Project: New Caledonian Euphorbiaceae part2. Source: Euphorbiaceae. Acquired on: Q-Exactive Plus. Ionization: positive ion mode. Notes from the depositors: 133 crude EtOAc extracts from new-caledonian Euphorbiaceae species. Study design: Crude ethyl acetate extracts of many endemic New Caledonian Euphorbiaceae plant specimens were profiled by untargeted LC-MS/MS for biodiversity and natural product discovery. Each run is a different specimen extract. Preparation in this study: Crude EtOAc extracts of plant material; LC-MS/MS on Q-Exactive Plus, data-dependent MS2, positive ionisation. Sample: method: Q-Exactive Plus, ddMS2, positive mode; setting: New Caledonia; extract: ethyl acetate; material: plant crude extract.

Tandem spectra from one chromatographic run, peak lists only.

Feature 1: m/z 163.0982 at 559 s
54.035 95, 81.046 66, 95.061 13, 113.964 13, 121.064 8, 121.077 5, 122.072 100, 136.087 55, 140.082 6, 163.098 97

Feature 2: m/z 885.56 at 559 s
475.210 13, 491.206 10, 501.229 20, 503.245 80, 534.227 11, 547.235 100, 548.242 14, 549.250 17, 579.261 29, 607.256 32

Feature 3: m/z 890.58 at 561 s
504.248 39, 505.252 29, 516.248 38, 517.251 33, 531.240 34, 532.243 100, 533.246 92, 560.238 52, 561.241 54, 593.268 29

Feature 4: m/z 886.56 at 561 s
485.234 22, 503.245 39, 515.245 32, 521.260 12, 531.240 100, 547.234 13, 549.250 25, 559.235 52, 591.261 32, 609.271 12

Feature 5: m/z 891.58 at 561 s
505.252 34, 516.247 30, 517.251 36, 532.243 70, 533.246 100, 534.249 70, 560.238 31, 561.241 57, 562.244 43, 593.267 30

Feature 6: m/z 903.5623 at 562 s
491.205 28, 492.211 22, 503.248 80, 519.241 32, 521.260 35, 537.253 67, 538.259 90, 547.235 34, 565.247 100, 566.250 35

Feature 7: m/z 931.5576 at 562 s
501.231 23, 503.249 36, 519.244 15, 531.241 24, 547.236 100, 548.240 23, 557.220 15, 575.231 41, 607.257 42, 635.252 25

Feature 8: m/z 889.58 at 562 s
486.239 26, 504.248 35, 516.248 35, 531.239 58, 532.242 100, 533.246 28, 550.253 26, 559.234 27, 560.237 55, 592.264 33

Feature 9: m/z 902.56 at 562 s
491.203 40, 492.212 25, 501.231 25, 503.249 62, 519.240 59, 537.254 45, 538.260 35, 547.235 29, 563.228 18, 565.245 100

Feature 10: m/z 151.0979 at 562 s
67.030 8, 68.050 13, 69.045 10, 83.061 10, 109.077 16, 110.072 50, 111.079 78, 124.087 17, 134.071 11, 151.098 100

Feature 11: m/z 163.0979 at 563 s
54.035 92, 81.045 71, 95.061 13, 113.964 15, 121.064 8, 121.076 6, 122.072 100, 123.079 6, 136.087 58, 163.098 99

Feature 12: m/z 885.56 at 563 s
475.209 11, 491.205 9, 501.229 19, 503.245 79, 534.227 12, 547.235 100, 548.242 14, 549.251 15, 579.261 30, 607.256 31

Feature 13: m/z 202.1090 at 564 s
79.030 5, 93.045 5, 95.061 3, 120.056 16, 121.064 5, 134.071 4, 161.082 100, 162.088 5, 179.093 7, 202.109 14

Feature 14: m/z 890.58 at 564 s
504.249 35, 505.252 30, 516.248 35, 517.251 30, 531.240 36, 532.243 100, 533.246 96, 560.238 47, 561.241 52, 593.268 32

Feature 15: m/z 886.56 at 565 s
485.234 23, 503.245 41, 515.245 32, 521.261 12, 531.240 100, 547.234 16, 549.250 25, 559.234 51, 591.261 32, 609.271 12

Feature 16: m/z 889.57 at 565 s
486.240 23, 504.248 33, 516.248 35, 531.240 55, 532.243 100, 533.246 28, 550.253 28, 559.234 26, 560.237 51, 592.264 30

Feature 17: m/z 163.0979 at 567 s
54.035 84, 81.045 63, 95.061 12, 113.964 13, 121.064 7, 122.071 92, 123.079 7, 136.087 53, 140.082 6, 163.098 100

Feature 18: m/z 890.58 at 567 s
504.248 35, 505.252 28, 516.247 34, 517.251 34, 531.239 35, 532.242 100, 533.245 89, 560.237 50, 561.240 52, 593.266 30

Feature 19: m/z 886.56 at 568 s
485.234 22, 503.245 39, 515.245 31, 521.260 12, 531.240 100, 547.234 13, 549.250 25, 559.235 52, 591.261 33, 609.271 12

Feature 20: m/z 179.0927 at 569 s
56.014 50, 95.061 29, 97.040 29, 97.076 8, 110.072 11, 136.087 17, 137.082 100, 138.102 14, 162.102 10, 179.093 19

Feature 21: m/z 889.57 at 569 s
504.248 33, 515.243 24, 516.247 35, 531.239 54, 532.242 100, 533.246 30, 550.253 24, 559.234 29, 560.236 50, 592.263 28

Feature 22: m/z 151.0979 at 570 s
67.030 8, 68.050 10, 69.045 8, 83.061 9, 109.076 15, 110.072 49, 111.079 80, 124.087 17, 134.071 12, 151.098 100

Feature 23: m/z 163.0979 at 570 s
54.035 81, 81.045 63, 95.061 12, 113.964 23, 121.064 8, 121.076 6, 122.071 97, 123.080 5, 136.087 49, 163.098 100

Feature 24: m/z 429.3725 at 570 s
57.071 21, 71.086 14, 85.102 9, 149.096 9, 163.112 15, 164.083 7, 165.091 100, 177.091 12, 191.107 14, 205.122 14

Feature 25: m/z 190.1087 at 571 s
67.030 23, 80.050 32, 107.061 49, 108.056 21, 122.071 23, 148.087 81, 149.082 100, 150.090 43, 163.098 25, 190.108 70

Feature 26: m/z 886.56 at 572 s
485.234 23, 503.244 41, 515.244 32, 521.260 12, 531.239 100, 547.234 16, 549.249 25, 559.234 51, 591.260 32, 609.271 12

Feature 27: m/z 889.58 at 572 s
504.247 33, 515.243 26, 516.247 36, 531.239 53, 532.242 100, 533.246 26, 550.253 25, 559.233 27, 560.237 51, 592.263 29

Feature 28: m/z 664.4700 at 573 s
81.070 3, 95.086 5, 107.086 2, 109.101 5, 121.101 3, 135.117 3, 221.081 33, 222.084 5, 239.091 100, 240.094 17

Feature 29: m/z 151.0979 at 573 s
67.030 8, 68.050 10, 69.045 9, 83.061 10, 109.076 16, 110.072 49, 111.079 79, 124.087 17, 134.071 11, 151.098 100

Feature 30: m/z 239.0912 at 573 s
165.091 25, 178.063 7, 191.070 9, 193.086 12, 197.081 13, 206.057 9, 209.081 9, 221.081 100, 222.084 8, 239.091 34
